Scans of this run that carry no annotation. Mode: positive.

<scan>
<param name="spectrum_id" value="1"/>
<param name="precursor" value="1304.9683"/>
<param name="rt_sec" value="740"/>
<peak_mz>185.0080 334.8926 455.9814 502.5201 503.3358 622.0150 637.9476 643.9260 663.8196 683.9489 685.9435 694.8036 701.9573 702.0614 702.9637 703.9594 704.9688 705.9617 711.9564 712.9529 713.9606 807.6348 860.8608 868.2484 1064.6414 1155.6342 1240.3547 1304.9691</peak_mz>
<rel_int>6.88 6.11 5.73 9.08 6.49 8.88 6.30 7.74 6.30 22.63 10.70 6.02 100.00 6.30 19.20 67.33 10.60 6.11 20.92 10.70 8.02 8.31 7.26 6.30 6.59 6.97 6.02 24.35</rel_int>
</scan>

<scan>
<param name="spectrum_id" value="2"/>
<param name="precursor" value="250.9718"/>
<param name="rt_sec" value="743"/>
<peak_mz>104.1075 107.8872 113.9626 115.9585 116.9608 118.9990 121.0656 133.9679 138.0101 145.0261 149.9164 151.9776 152.9485 156.8882 156.9987 162.0640 170.9577 171.0168 177.9158 183.0100 186.9543 188.9737 203.9178 212.8442 216.1601 219.0863 220.9142 226.9553</peak_mz>
<rel_int>5.35 5.35 10.97 100.00 7.23 5.89 5.00 21.33 6.69 5.17 7.40 11.69 7.76 6.96 5.00 5.53 8.03 8.65 5.35 6.16 5.35 5.80 6.34 5.08 5.26 5.98 5.44 7.14</rel_int>
</scan>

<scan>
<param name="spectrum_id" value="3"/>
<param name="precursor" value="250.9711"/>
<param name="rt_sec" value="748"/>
<peak_mz>57.0372 78.0770 97.9930 99.9813 115.9586 118.9961 121.0142 132.9006 133.9704 137.9641 139.9790 152.9471 155.0166 166.9541 168.9478 172.9919 176.9426 177.9313 189.9122 200.8695 204.0769 204.9496 205.1320 206.9150 210.9604 211.0701 221.9288 224.9953</peak_mz>
<rel_int>10.91 11.24 8.83 10.43 100.00 17.82 11.55 10.11 32.28 13.32 8.83 17.18 16.21 9.47 10.43 9.95 10.27 12.52 9.31 8.51 9.63 8.67 9.47 8.99 8.99 8.67 8.83 8.83</rel_int>
</scan>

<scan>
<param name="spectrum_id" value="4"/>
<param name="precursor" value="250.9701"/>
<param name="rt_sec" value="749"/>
<peak_mz>88.0007 99.9845 113.9632 115.9592 116.9700 118.9947 120.9848 121.0109 124.9968 131.9695 133.9689 134.9743 137.0082 138.0084 140.9782 150.0358 152.9465 154.0036 159.0092 178.9668 183.9956 188.9301 193.9132 204.9382 206.9636 207.9828 210.9142 222.9576</peak_mz>
<rel_int>11.11 11.28 17.75 100.00 12.10 10.61 9.45 9.45 10.45 9.45 28.20 11.61 20.57 12.27 9.62 9.95 17.58 10.28 9.95 10.28 10.11 9.29 9.29 9.62 9.45 9.45 9.45 9.78</rel_int>
</scan>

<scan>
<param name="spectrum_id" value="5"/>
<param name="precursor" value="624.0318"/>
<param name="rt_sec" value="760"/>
<peak_mz>477.9881 540.0043 558.0137 622.0286</peak_mz>
<rel_int>4.95 10.87 4.17 100.00</rel_int>
</scan>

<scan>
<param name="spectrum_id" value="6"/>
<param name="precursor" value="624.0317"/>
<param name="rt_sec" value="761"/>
<peak_mz>477.9885 540.0047 558.0153 622.0283</peak_mz>
<rel_int>5.15 10.63 4.66 100.00</rel_int>
</scan>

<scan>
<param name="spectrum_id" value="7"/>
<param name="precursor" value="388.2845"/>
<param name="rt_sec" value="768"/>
<peak_mz>101.0585 101.8524 109.1026 111.0457 120.9989 121.0114 123.0082 129.0563 137.0222 139.0024 141.0026 151.0405 153.0166 154.9998 157.0134 159.0367 173.0067 181.0507 185.0458 191.0699 195.0691 196.0671 209.0858 213.0761 253.1410 253.1858 269.1459 282.1342</peak_mz>
<rel_int>16.48 10.08 9.80 10.08 10.65 10.65 100.00 10.37 27.71 71.29 26.42 20.03 22.45 24.43 72.46 11.51 29.39 14.77 10.51 15.48 12.65 10.80 10.94 15.91 43.75 12.07 11.36 10.65</rel_int>
</scan>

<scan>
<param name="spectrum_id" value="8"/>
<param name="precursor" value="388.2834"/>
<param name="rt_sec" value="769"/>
<peak_mz>101.0596 121.0132 123.0085 124.0052 129.0530 137.0247 139.0031 140.0022 141.0002 149.0254 151.0395 153.0192 154.9975 157.0142 158.0146 159.0089 163.0384 167.0360 171.0272 173.0079 175.0389 177.0599 181.0484 191.0680 235.1325 251.1451 253.1439 272.1543</peak_mz>
<rel_int>15.47 17.74 100.00 21.70 20.37 15.84 75.10 21.70 36.23 15.10 17.54 23.78 41.50 44.73 17.18 13.02 18.68 20.75 27.54 41.89 28.30 12.83 36.99 14.15 16.42 21.33 18.12 13.21</rel_int>
</scan>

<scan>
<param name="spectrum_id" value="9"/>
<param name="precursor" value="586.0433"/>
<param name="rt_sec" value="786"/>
<peak_mz>206.9720 218.8567 250.9733 267.9568 285.9564 287.9498 309.0359 327.0096 331.9613 333.1451 341.2407 352.7745 361.2322 379.9811 395.0807 411.9860 413.9716 416.9676 418.4829 424.0968 429.9871 433.3529 439.9029 475.9945 488.0723 558.0143 564.1534 586.0372</peak_mz>
<rel_int>9.70 8.26 7.95 10.33 9.38 8.11 8.43 8.91 11.60 9.06 10.81 10.81 9.70 12.56 8.26 8.75 10.17 8.43 10.49 10.02 9.70 8.91 9.54 8.11 9.54 100.00 12.40 10.97</rel_int>
</scan>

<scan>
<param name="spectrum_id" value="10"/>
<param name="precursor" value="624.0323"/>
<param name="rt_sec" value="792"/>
<peak_mz>477.9880 540.0052 558.0142 622.0287</peak_mz>
<rel_int>5.06 12.95 4.63 100.00</rel_int>
</scan>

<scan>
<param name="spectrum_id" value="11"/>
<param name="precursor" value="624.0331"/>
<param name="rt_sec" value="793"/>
<peak_mz>477.9884 540.0050 558.0162 622.0287</peak_mz>
<rel_int>4.57 12.98 4.29 100.00</rel_int>
</scan>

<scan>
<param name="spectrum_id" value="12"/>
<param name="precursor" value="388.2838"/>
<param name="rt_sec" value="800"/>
<peak_mz>86.0555 101.0582 111.0409 111.1175 123.0086 124.0080 129.0554 137.0222 139.0023 140.0083 141.0017 141.0176 141.0371 149.0253 151.0395 152.9987 153.0199 154.9988 157.0137 159.0166 163.0379 171.0321 173.0079 174.0094 235.1312 253.1448 254.1418 269.1399</peak_mz>
<rel_int>10.77 17.36 11.34 10.53 50.68 12.15 12.73 21.53 100.00 13.43 11.11 12.84 8.56 10.19 14.47 9.49 16.78 12.61 23.03 13.54 15.86 10.99 29.17 9.95 12.61 35.64 8.91 12.38</rel_int>
</scan>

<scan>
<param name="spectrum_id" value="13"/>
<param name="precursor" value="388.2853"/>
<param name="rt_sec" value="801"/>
<peak_mz>101.0602 118.9990 123.0090 124.0073 125.0048 129.0547 137.0082 137.0261 139.0041 140.9989 141.0237 149.0247 153.0183 154.9424 154.9998 157.0143 159.0101 163.0398 167.0319 169.2088 171.0240 173.0109 174.0104 177.0546 195.0642 235.1304 251.1294 253.1493</peak_mz>
<rel_int>44.19 14.26 100.00 21.47 13.64 26.81 21.01 21.47 35.28 17.40 18.97 19.91 33.69 11.29 22.57 29.47 15.36 19.91 11.91 13.48 14.26 21.15 11.60 15.83 24.13 21.15 14.26 15.36</rel_int>
</scan>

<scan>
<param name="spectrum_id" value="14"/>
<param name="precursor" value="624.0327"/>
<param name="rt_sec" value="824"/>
<peak_mz>477.9886 540.0046 558.0148 622.0284</peak_mz>
<rel_int>5.65 11.78 4.26 100.00</rel_int>
</scan>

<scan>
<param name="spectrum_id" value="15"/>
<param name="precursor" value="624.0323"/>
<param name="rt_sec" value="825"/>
<peak_mz>477.9890 540.0046 558.0159 622.0289</peak_mz>
<rel_int>4.59 10.28 4.02 100.00</rel_int>
</scan>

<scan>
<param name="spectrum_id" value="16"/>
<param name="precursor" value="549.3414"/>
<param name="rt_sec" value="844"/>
<peak_mz>110.8558 111.0882 115.9698 124.0740 131.0828 133.9248 141.8504 160.0310 201.0950 211.0962 227.9778 251.0114 282.1780 288.1458 346.8748 347.1872 353.0662 353.1932 363.2150 371.0339 375.2267 380.1470 381.1562 382.1580 383.1609 384.4723 434.3388 494.0014</peak_mz>
<rel_int>7.35 7.00 6.77 8.61 6.54 7.23 8.26 8.38 7.12 9.41 8.15 6.09 7.57 6.77 7.12 7.00 7.23 6.20 6.89 7.23 6.20 11.94 100.00 16.65 18.03 6.20 6.54 6.77</rel_int>
</scan>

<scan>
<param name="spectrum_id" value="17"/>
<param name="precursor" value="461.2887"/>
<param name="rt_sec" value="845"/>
<peak_mz>63.9722 115.9313 154.0159 155.0710 180.9908 185.1148 186.0830 188.0459 197.9643 201.0330 210.0577 233.9316 244.9173 261.0391 266.0991 289.2637 293.1024 294.1039 295.1038 296.9271 301.1383 308.8615 322.8464 325.1291 338.8768 355.2582 378.2012 412.8516</peak_mz>
<rel_int>8.59 11.97 9.30 9.58 8.03 17.19 9.30 10.00 8.87 10.85 7.04 9.30 7.89 10.28 7.60 10.57 100.00 8.59 7.18 9.58 8.17 10.99 8.17 8.17 9.58 7.75 9.16 9.01</rel_int>
</scan>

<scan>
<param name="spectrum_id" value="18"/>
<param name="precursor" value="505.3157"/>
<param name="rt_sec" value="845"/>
<peak_mz>123.9943 127.9857 137.0131 142.9463 149.0222 153.0012 158.9641 171.0574 176.0300 185.0540 203.9861 215.0910 219.0864 287.1525 303.1763 327.0566 337.1292 337.8384 338.1363 338.1929 339.1339 367.0968 372.9123 396.3068 439.0241 463.0207 463.1747 505.3195</peak_mz>
<rel_int>9.71 9.99 8.07 9.30 8.75 9.30 7.25 8.62 7.25 8.07 9.30 7.93 7.53 8.34 8.75 8.89 100.00 7.39 9.71 7.93 15.19 7.39 7.53 7.25 7.39 7.39 8.07 13.95</rel_int>
</scan>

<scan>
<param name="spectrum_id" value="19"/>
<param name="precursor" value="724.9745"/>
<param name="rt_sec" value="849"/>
<peak_mz>133.0825 193.1142 234.1172 264.9558 265.7264 268.1361 303.9661 364.6561 393.2966 401.1833 442.2999 487.7042 495.1511 521.1328 523.1040 557.2546 558.0991 585.1719 602.1174 617.9467 681.9573 683.9487 684.9370 701.9599 702.9609 703.9561 711.9581 712.0538</peak_mz>
<rel_int>9.51 13.92 9.51 9.51 9.51 11.55 9.17 11.38 15.95 9.00 10.02 8.83 9.51 10.53 9.34 10.36 8.83 11.71 10.02 10.69 14.94 14.77 13.42 100.00 26.15 37.18 8.83 10.19</rel_int>
</scan>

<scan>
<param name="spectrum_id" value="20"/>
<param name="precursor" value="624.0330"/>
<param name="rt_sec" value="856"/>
<peak_mz>477.9900 540.0052 622.0291</peak_mz>
<rel_int>4.51 12.90 100.00</rel_int>
</scan>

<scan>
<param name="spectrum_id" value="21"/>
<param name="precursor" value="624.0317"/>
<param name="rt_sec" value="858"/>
<peak_mz>477.9892 540.0047 622.0292</peak_mz>
<rel_int>4.59 12.63 100.00</rel_int>
</scan>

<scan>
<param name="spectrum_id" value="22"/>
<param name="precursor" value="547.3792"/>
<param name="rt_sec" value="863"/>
<peak_mz>104.9714 115.9614 123.1217 136.1073 158.9642 182.1535 188.9767 213.9245 241.1093 273.1460 284.1783 289.1525 300.8174 316.1920 318.2098 333.0914 343.2419 352.2528 375.7356 381.1569 382.1626 449.5197 455.2398 478.8429 494.9480 544.4997 545.3533 547.3796</peak_mz>
<rel_int>6.63 8.51 7.95 5.75 7.62 5.52 5.75 7.07 7.07 5.97 6.52 5.75 7.40 6.19 5.64 6.08 6.08 6.63 5.75 7.40 6.96 6.63 7.84 5.64 5.64 5.97 5.86 100.00</rel_int>
</scan>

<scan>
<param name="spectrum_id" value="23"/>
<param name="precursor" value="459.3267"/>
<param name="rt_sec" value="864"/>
<peak_mz>132.1022 133.0520 139.9206 149.0473 149.1510 150.1358 152.9793 162.0618 185.1181 219.9997 235.7626 248.8560 267.0698 276.8973 279.8985 283.0335 293.0988 295.2242 300.1076 306.1292 337.1742 343.2160 371.1683 394.2326 410.8419 452.1406 457.2310 459.3252</peak_mz>
<rel_int>10.38 7.86 9.26 7.86 7.57 7.57 8.28 7.57 12.77 10.66 8.56 7.71 8.98 8.84 7.71 7.71 14.87 9.40 7.86 8.84 8.56 8.84 9.12 7.57 9.12 8.28 8.00 100.00</rel_int>
</scan>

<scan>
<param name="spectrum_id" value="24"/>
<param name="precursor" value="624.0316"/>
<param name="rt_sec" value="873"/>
<peak_mz>477.9879 540.0043 558.0159 622.0291</peak_mz>
<rel_int>5.94 13.67 4.36 100.00</rel_int>
</scan>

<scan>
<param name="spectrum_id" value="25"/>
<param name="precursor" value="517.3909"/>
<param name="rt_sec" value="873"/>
<peak_mz>164.9854 179.0035 180.0040 180.9802 181.9802 185.1138 194.9960 196.9744 197.0090 198.9899 199.9926 210.9900 211.9900 212.9692 213.0064 214.9872 228.9994 230.0013 277.1070 278.1144 291.1253 295.1201 296.1198 309.1401 310.1255 311.1183 319.1431 517.3915</peak_mz>
<rel_int>99.22 48.39 17.07 31.32 14.66 15.87 100.00 55.62 74.07 33.94 23.69 53.42 30.13 21.69 53.42 34.94 72.27 24.90 35.13 23.29 21.08 34.94 18.07 16.66 23.10 27.71 14.66 53.42</rel_int>
</scan>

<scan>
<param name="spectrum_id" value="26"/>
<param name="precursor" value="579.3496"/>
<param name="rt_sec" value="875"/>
<peak_mz>110.1019 134.0170 139.0359 142.9729 199.0965 227.0910 245.2386 248.2109 252.0273 255.1227 292.2269 301.1407 302.1399 315.1331 319.2289 321.2438 327.2302 376.1410 393.3040 406.1664 422.9940 453.2087 470.3823 476.1378 486.0871 499.5943 577.3910 579.3522</peak_mz>
<rel_int>9.27 7.98 7.85 7.08 7.08 7.59 8.24 9.01 8.37 8.88 7.21 12.48 7.98 8.11 7.85 8.24 6.95 8.24 9.14 7.08 9.14 8.11 8.24 8.50 9.52 7.85 9.01 100.00</rel_int>
</scan>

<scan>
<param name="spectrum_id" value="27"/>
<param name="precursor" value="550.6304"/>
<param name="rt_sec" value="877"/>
<peak_mz>133.0873 184.8922 185.0826 185.1229 194.9958 223.1256 232.0130 261.0991 269.0504 276.1754 296.1936 298.3427 299.3526 300.0959 301.1347 309.9305 311.0372 315.0077 337.9655 345.2285 353.2748 381.1594 393.3084 477.8203 532.5382 548.0623 548.3951 550.6296</peak_mz>
<rel_int>7.65 5.33 5.25 4.82 5.42 4.90 4.64 4.99 5.42 4.90 6.27 6.96 5.07 4.73 4.99 6.19 6.27 6.36 4.82 5.33 4.90 7.48 5.33 5.16 4.82 5.85 7.74 100.00</rel_int>
</scan>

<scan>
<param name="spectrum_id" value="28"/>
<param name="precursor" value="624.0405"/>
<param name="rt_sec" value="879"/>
<peak_mz>477.9926 540.0112 558.0211 622.0361</peak_mz>
<rel_int>5.15 13.53 4.14 100.00</rel_int>
</scan>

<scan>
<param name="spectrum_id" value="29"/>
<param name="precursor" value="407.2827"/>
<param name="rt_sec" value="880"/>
<peak_mz>134.0948 136.9269 143.0129 149.1874 157.1699 161.1017 162.0492 169.0773 184.0806 195.1336 199.0375 212.2363 247.9952 249.0892 252.1665 256.0130 258.1292 281.1750 295.1524 296.1678 327.2309 328.2358 339.2267 363.2628 405.1893 405.2511 405.4024 407.2816</peak_mz>
<rel_int>5.21 6.03 7.95 5.66 5.57 6.21 5.48 5.84 10.87 7.58 4.93 5.30 8.04 5.02 5.30 8.04 5.02 13.70 15.71 4.93 31.05 15.80 5.39 7.67 7.76 5.48 4.93 100.00</rel_int>
</scan>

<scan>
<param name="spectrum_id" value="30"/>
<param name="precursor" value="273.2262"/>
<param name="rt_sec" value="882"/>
<peak_mz>76.0213 79.9994 95.0856 107.0506 107.0874 110.1057 117.0708 120.0880 121.1008 145.1024 147.1238 149.1328 157.1058 158.1061 163.0201 163.1115 167.0881 171.1179 173.1311 175.1173 189.1191 199.1491 206.1048 217.1588 230.2115 255.2205 258.1974 273.2253</peak_mz>
<rel_int>12.19 15.09 11.41 12.19 22.24 11.80 12.19 12.19 11.99 15.66 13.15 12.77 14.50 21.47 13.54 13.15 12.77 11.60 11.60 15.09 12.19 12.19 15.28 13.15 12.77 12.38 11.99 100.00</rel_int>
</scan>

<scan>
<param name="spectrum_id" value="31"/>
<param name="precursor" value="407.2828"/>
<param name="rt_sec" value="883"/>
<peak_mz>97.0651 111.0442 127.1126 139.0076 139.1084 141.9762 151.0972 167.1035 168.9613 169.0440 184.0734 214.9966 219.8768 226.0861 254.0865 264.2687 269.1836 271.1963 281.1761 283.1790 289.1204 295.1534 303.9196 327.2319 328.2213 352.3298 365.0424 407.2835</peak_mz>
<rel_int>9.56 10.37 11.35 9.56 8.91 11.02 8.75 10.05 10.86 9.08 12.16 12.81 12.81 11.67 8.75 13.78 8.91 9.72 44.90 10.05 10.05 22.85 9.40 17.66 10.70 8.91 11.02 100.00</rel_int>
</scan>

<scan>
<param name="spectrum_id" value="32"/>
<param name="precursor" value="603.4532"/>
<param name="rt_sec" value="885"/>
<peak_mz>176.0941 225.1668 225.2234 233.1647 233.2133 238.2366 242.1335 251.1329 267.2730 297.1791 301.1428 303.1166 303.1546 303.2359 304.2423 322.2437 347.3038 383.1146 388.4047 393.3011 425.2239 433.2172 441.3015 489.2206 510.4484 576.8464 600.3730 603.4545</peak_mz>
<rel_int>8.66 8.66 10.72 8.66 7.49 8.66 7.78 7.49 7.49 7.49 8.51 8.81 10.86 12.19 7.49 8.22 11.46 8.07 8.96 7.64 11.46 8.81 9.11 8.51 10.42 8.07 8.37 100.00</rel_int>
</scan>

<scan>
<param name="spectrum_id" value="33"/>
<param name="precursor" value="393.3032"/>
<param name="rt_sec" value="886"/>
<peak_mz>102.1252 137.9664 148.0872 149.0235 157.0155 159.8653 173.0128 174.0186 183.0563 187.0093 201.9902 223.0505 234.9736 250.1219 251.0504 260.0522 281.1759 289.0693 297.1412 303.2377 310.8858 312.2683 313.1857 323.2607 346.1926 349.2405 351.2854 393.3010</peak_mz>
<rel_int>5.39 5.31 5.23 7.65 4.84 4.53 4.92 4.61 4.61 5.00 8.44 4.45 6.09 5.08 4.45 4.30 11.41 4.61 4.77 6.64 5.62 4.38 5.08 4.45 4.38 5.94 4.61 100.00</rel_int>
</scan>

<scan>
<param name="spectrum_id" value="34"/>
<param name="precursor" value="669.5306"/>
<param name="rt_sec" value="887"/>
<peak_mz>117.0962 179.0066 184.8923 215.9855 284.2701 298.1014 311.2982 339.2325 340.2357 341.2332 343.2260 373.2468 393.2980 415.2415 475.4985 507.4227 508.4238 509.4219 513.8840 584.4120 601.4919 622.0433 637.5877 651.5148 653.5038 654.5043 666.4388 669.5316</peak_mz>
<rel_int>8.63 13.05 7.64 7.41 7.86 7.08 25.78 65.04 35.28 20.91 11.51 9.63 8.74 7.86 7.52 48.46 11.40 11.06 8.40 8.74 11.94 11.29 8.29 11.40 10.73 12.06 7.41 100.00</rel_int>
</scan>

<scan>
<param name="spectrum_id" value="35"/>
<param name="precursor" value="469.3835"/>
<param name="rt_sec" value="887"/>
<peak_mz>78.0942 104.9691 131.9262 134.9825 151.0161 175.0165 182.9030 184.1363 187.1099 189.0181 194.0268 200.0091 202.0100 247.2133 285.1488 287.1779 333.3581 339.1646 345.1799 349.1428 407.4109 429.1691 447.0313 466.5338 467.3503 467.3803 467.5362 469.3833</peak_mz>
<rel_int>31.54 23.43 28.83 24.33 29.27 27.93 27.93 23.43 25.68 23.43 32.89 23.43 24.33 27.47 28.83 51.37 24.33 23.43 25.68 36.04 25.68 28.83 27.03 52.69 28.37 29.27 33.79 100.00</rel_int>
</scan>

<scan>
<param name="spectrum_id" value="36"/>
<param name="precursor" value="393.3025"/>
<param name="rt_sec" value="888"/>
<peak_mz>111.0858 126.9730 131.0020 134.0994 135.0985 143.0010 149.0236 156.9797 158.0224 167.0397 172.0026 173.0128 174.9941 184.8948 184.9893 187.0295 191.0274 216.0465 281.1742 282.1803 283.1648 294.1979 349.2416 351.2030 366.4441 391.2721 391.3445 393.3025</peak_mz>
<rel_int>8.36 7.10 7.21 15.00 7.10 7.90 10.19 8.48 7.56 9.62 7.45 10.88 13.75 8.36 8.48 12.72 8.59 7.45 16.15 8.36 7.10 7.33 15.92 7.10 7.67 9.51 8.25 100.00</rel_int>
</scan>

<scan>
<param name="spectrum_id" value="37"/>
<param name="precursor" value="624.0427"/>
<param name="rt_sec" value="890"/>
<peak_mz>477.9968 540.0137 558.0248 622.0391</peak_mz>
<rel_int>5.40 12.51 4.43 100.00</rel_int>
</scan>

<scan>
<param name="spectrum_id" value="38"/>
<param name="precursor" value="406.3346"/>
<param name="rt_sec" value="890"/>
<peak_mz>54.9411 151.0311 162.0544 172.1463 184.0776 184.8951 187.0882 217.1940 222.0809 243.2168 253.1619 264.2730 274.7857 281.1739 282.2195 295.1583 320.1577 321.1544 327.2361 356.3068 359.4316 360.0499 360.3288 361.3276 362.3354 363.3843 387.4134 406.3357</peak_mz>
<rel_int>8.20 7.90 9.69 7.60 11.33 10.28 9.99 7.75 8.64 8.64 10.88 11.03 8.80 11.77 11.33 8.34 8.34 8.50 14.60 8.94 8.34 9.54 100.00 23.10 8.34 7.90 8.05 52.44</rel_int>
</scan>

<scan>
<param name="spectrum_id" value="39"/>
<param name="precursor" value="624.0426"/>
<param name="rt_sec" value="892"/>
<peak_mz>477.9980 540.0151 622.0402</peak_mz>
<rel_int>5.47 12.65 100.00</rel_int>
</scan>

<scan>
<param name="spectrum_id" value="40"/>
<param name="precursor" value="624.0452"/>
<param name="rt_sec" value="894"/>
<peak_mz>477.9966 540.0142 622.0396</peak_mz>
<rel_int>5.18 10.79 100.00</rel_int>
</scan>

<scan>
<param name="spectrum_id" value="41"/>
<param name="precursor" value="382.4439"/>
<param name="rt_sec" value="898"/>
<peak_mz>76.9805 111.1167 130.1619 135.0303 149.0943 165.1245 167.0175 170.1611 172.0357 185.0806 209.1911 211.0495 214.2547 227.1109 231.9806 243.1781 265.2631 269.2174 274.0992 291.3127 294.1490 309.2600 334.2750 338.3488 339.2353 365.2526 367.2878 382.4426</peak_mz>
<rel_int>9.24 8.91 8.91 8.58 9.90 8.58 9.24 8.91 14.53 11.88 7.92 8.58 22.61 11.55 10.72 8.75 8.58 10.56 7.92 10.06 9.24 8.91 7.76 10.89 8.75 16.33 11.88 100.00</rel_int>
</scan>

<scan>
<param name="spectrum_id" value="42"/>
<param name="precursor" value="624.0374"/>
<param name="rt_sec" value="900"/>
<peak_mz>477.9919 540.0085 558.0189 622.0331</peak_mz>
<rel_int>5.31 15.50 4.25 100.00</rel_int>
</scan>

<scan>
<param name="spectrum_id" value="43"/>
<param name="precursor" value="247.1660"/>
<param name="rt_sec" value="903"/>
<peak_mz>98.1219 106.9521 107.0581 124.0476 124.0862 125.0780 148.0850 149.0895 157.0756 162.0340 162.0897 163.0198 165.1115 166.1051 180.9243 189.1089 190.0960 191.0839 191.1307 204.0716 206.1469 217.1228 228.0561 230.1396 244.1092 245.1790</peak_mz>
<rel_int>8.99 8.51 15.73 8.03 100.00 7.54 30.49 6.42 6.42 7.87 8.51 5.94 16.37 6.42 6.26 8.83 6.90 8.51 10.91 5.62 8.03 8.99 6.42 5.94 7.22 6.90</rel_int>
</scan>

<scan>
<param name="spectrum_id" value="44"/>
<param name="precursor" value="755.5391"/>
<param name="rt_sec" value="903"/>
<peak_mz>174.9112 189.1162 225.0165 252.9807 255.0088 270.9988 300.1903 343.2236 359.1959 369.1469 379.2346 387.1606 389.0716 393.2919 395.2882 395.3469 396.2946 418.1180 463.2438 483.2669 486.9149 511.3241 684.4696 739.5095 740.5103 753.4980 753.5197 755.5387</peak_mz>
<rel_int>11.19 12.90 11.77 15.56 12.34 15.56 11.77 11.57 10.82 10.63 12.15 10.25 9.68 10.06 57.52 15.19 14.61 10.06 17.65 12.52 12.15 9.87 11.77 16.88 14.04 19.92 10.63 100.00</rel_int>
</scan>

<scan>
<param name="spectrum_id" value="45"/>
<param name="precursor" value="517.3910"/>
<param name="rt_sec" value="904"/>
<peak_mz>164.9848 165.9904 179.0006 179.9995 180.9789 181.9783 184.8841 185.1193 194.9944 195.9938 196.9804 197.0088 198.9913 210.9900 211.0292 211.9884 212.9762 213.0071 214.0080 214.9854 229.0007 230.9796 277.1090 291.1280 293.1091 309.1349 515.4015 517.3910</peak_mz>
<rel_int>54.10 17.69 100.00 17.11 32.96 13.06 16.42 12.49 85.79 17.69 15.95 47.85 18.03 33.06 15.03 12.14 16.65 37.11 13.53 24.98 49.12 10.41 15.26 13.87 9.71 20.12 17.58 46.70</rel_int>
</scan>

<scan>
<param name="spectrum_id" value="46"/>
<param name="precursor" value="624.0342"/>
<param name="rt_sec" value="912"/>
<peak_mz>455.9861 477.9918 540.0056 558.0140 622.0293</peak_mz>
<rel_int>4.22 5.32 12.61 4.48 100.00</rel_int>
</scan>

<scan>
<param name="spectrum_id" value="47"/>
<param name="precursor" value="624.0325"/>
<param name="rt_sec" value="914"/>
<peak_mz>477.9880 540.0050 558.0161 622.0283</peak_mz>
<rel_int>5.74 11.47 4.61 100.00</rel_int>
</scan>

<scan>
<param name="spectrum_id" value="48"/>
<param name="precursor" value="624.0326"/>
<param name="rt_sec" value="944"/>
<peak_mz>477.9885 540.0053 558.0153 622.0293</peak_mz>
<rel_int>5.27 12.21 4.61 100.00</rel_int>
</scan>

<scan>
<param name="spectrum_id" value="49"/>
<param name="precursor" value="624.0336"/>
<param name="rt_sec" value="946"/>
<peak_mz>477.9892 540.0049 622.0286</peak_mz>
<rel_int>5.14 11.44 100.00</rel_int>
</scan>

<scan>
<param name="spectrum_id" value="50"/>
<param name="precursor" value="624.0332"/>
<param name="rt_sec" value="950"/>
<peak_mz>393.9710 477.9894 540.0057 622.0289</peak_mz>
<rel_int>4.04 5.03 13.38 100.00</rel_int>
</scan>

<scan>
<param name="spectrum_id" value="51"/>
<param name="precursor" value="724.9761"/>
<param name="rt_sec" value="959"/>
<peak_mz>144.8468 155.0959 169.0978 211.9722 212.0214 253.9489 261.1453 333.1674 370.2917 407.2557 414.0388 437.0847 453.1765 502.4672 557.9161 567.1706 582.0125 602.0186 609.3235 632.0880 681.9534 683.0345 683.9562 701.9622 702.9642 703.9573 711.9749 724.9654</peak_mz>
<rel_int>13.02 12.84 12.48 15.73 11.40 11.21 11.21 11.40 13.75 12.30 11.40 11.57 11.21 13.20 11.03 11.03 11.40 15.01 11.40 12.84 31.64 12.48 21.88 100.00 11.93 29.83 17.72 22.24</rel_int>
</scan>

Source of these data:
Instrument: maXis
Sample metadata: method: aqueous extract, maXis; run type: blank
Study: Human dataset
Tags: Human, Gastrointestinal tract
